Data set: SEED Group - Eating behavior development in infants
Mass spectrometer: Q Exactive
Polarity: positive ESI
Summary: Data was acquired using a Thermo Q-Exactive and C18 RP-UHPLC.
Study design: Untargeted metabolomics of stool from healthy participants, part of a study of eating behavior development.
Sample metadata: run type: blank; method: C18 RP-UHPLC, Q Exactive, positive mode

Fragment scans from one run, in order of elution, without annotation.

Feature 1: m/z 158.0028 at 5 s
add_peak(55.9348, 6)
add_peak(78.9971, 10)
add_peak(97.0076, 42)
add_peak(106.9919, 48)
add_peak(125.0024, 100)
add_peak(128.9506, 8)
add_peak(146.9612, 5)

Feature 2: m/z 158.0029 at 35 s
add_peak(55.9349, 4)
add_peak(78.9972, 9)
add_peak(97.0076, 42)
add_peak(106.9919, 47)
add_peak(125.0025, 100)
add_peak(128.9507, 5)

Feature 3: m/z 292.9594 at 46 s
add_peak(84.9596, 32)
add_peak(90.9766, 8)
add_peak(158.9285, 6)
add_peak(204.9330, 17)
add_peak(214.9179, 8)
add_peak(222.9433, 6)
add_peak(232.9281, 100)
add_peak(250.9382, 48)
add_peak(253.8972, 19)
add_peak(257.9671, 60)
add_peak(262.9024, 9)
add_peak(264.9312, 6)
add_peak(265.0602, 8)
add_peak(270.9544, 19)
add_peak(275.9763, 9)
add_peak(276.8969, 5)
add_peak(289.8923, 6)
add_peak(290.9033, 7)

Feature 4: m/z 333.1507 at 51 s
add_peak(84.9597, 4)
add_peak(90.9766, 4)
add_peak(102.0917, 5)
add_peak(105.0335, 3)
add_peak(135.0027, 35)
add_peak(149.0594, 19)
add_peak(180.8893, 3)
add_peak(227.2005, 39)
add_peak(232.9266, 3)
add_peak(236.9651, 5)
add_peak(264.9609, 3)
add_peak(293.8901, 3)
add_peak(302.8955, 5)
add_peak(310.3798, 6)
add_peak(314.8799, 4)
add_peak(319.3820, 3)
add_peak(320.8854, 4)
add_peak(333.1517, 100)

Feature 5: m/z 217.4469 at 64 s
add_peak(56.9652, 4)
add_peak(84.9598, 45)
add_peak(102.9704, 11)
add_peak(149.0125, 5)
add_peak(182.9359, 7)
add_peak(191.9413, 35)
add_peak(194.9433, 32)
add_peak(198.9961, 18)
add_peak(199.9960, 8)
add_peak(200.1281, 100)
add_peak(200.1650, 5)
add_peak(200.9465, 21)
add_peak(205.9379, 4)

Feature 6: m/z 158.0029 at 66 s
add_peak(55.9349, 4)
add_peak(78.9972, 9)
add_peak(97.0076, 41)
add_peak(106.9919, 44)
add_peak(125.0025, 100)
add_peak(128.9507, 5)

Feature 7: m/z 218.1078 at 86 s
add_peak(84.9598, 38)
add_peak(88.9528, 8)
add_peak(102.9702, 10)
add_peak(162.9207, 7)
add_peak(172.9531, 8)
add_peak(180.9308, 10)
add_peak(182.9362, 14)
add_peak(191.9415, 33)
add_peak(192.9409, 9)
add_peak(194.9434, 36)
add_peak(199.9967, 9)
add_peak(200.1281, 100)
add_peak(200.1650, 7)
add_peak(200.9258, 21)
add_peak(200.9465, 23)
add_peak(201.1318, 6)
add_peak(208.9256, 7)
add_peak(218.1084, 61)

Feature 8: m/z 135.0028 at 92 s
add_peak(56.9653, 16)
add_peak(84.9598, 100)
add_peak(97.0077, 8)
add_peak(97.0229, 5)
add_peak(102.0150, 4)
add_peak(102.9703, 23)
add_peak(111.0203, 8)
add_peak(120.9809, 10)
add_peak(125.9862, 4)

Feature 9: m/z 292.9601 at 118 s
add_peak(84.9598, 26)
add_peak(88.9525, 5)
add_peak(90.9767, 9)
add_peak(176.9379, 6)
add_peak(186.9224, 5)
add_peak(204.9338, 20)
add_peak(214.9162, 8)
add_peak(222.9426, 7)
add_peak(232.9283, 100)
add_peak(250.9389, 52)
add_peak(250.9630, 6)
add_peak(253.8953, 6)
add_peak(257.9670, 73)
add_peak(262.9009, 10)
add_peak(270.9546, 11)
add_peak(275.9786, 23)
add_peak(276.9012, 10)
add_peak(290.9013, 21)

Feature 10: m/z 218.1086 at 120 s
add_peak(56.9653, 6)
add_peak(84.9598, 36)
add_peak(88.9526, 6)
add_peak(102.9703, 9)
add_peak(162.9212, 6)
add_peak(172.9525, 6)
add_peak(180.9309, 10)
add_peak(182.9361, 12)
add_peak(191.9415, 34)
add_peak(192.9404, 9)
add_peak(194.9435, 29)
add_peak(199.9964, 10)
add_peak(200.1282, 100)
add_peak(200.1647, 7)
add_peak(200.9259, 12)
add_peak(200.9467, 19)
add_peak(208.9265, 6)
add_peak(218.1083, 48)

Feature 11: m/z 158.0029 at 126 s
add_peak(78.9972, 10)
add_peak(97.0076, 42)
add_peak(106.9920, 46)
add_peak(125.0026, 100)

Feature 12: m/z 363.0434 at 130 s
add_peak(84.9597, 9)
add_peak(180.0446, 7)
add_peak(198.0555, 4)
add_peak(208.0395, 27)
add_peak(226.0502, 12)
add_peak(232.9281, 9)
add_peak(250.9381, 5)
add_peak(317.0360, 7)
add_peak(335.0481, 36)
add_peak(353.0594, 100)
add_peak(354.0620, 6)
add_peak(363.0437, 55)
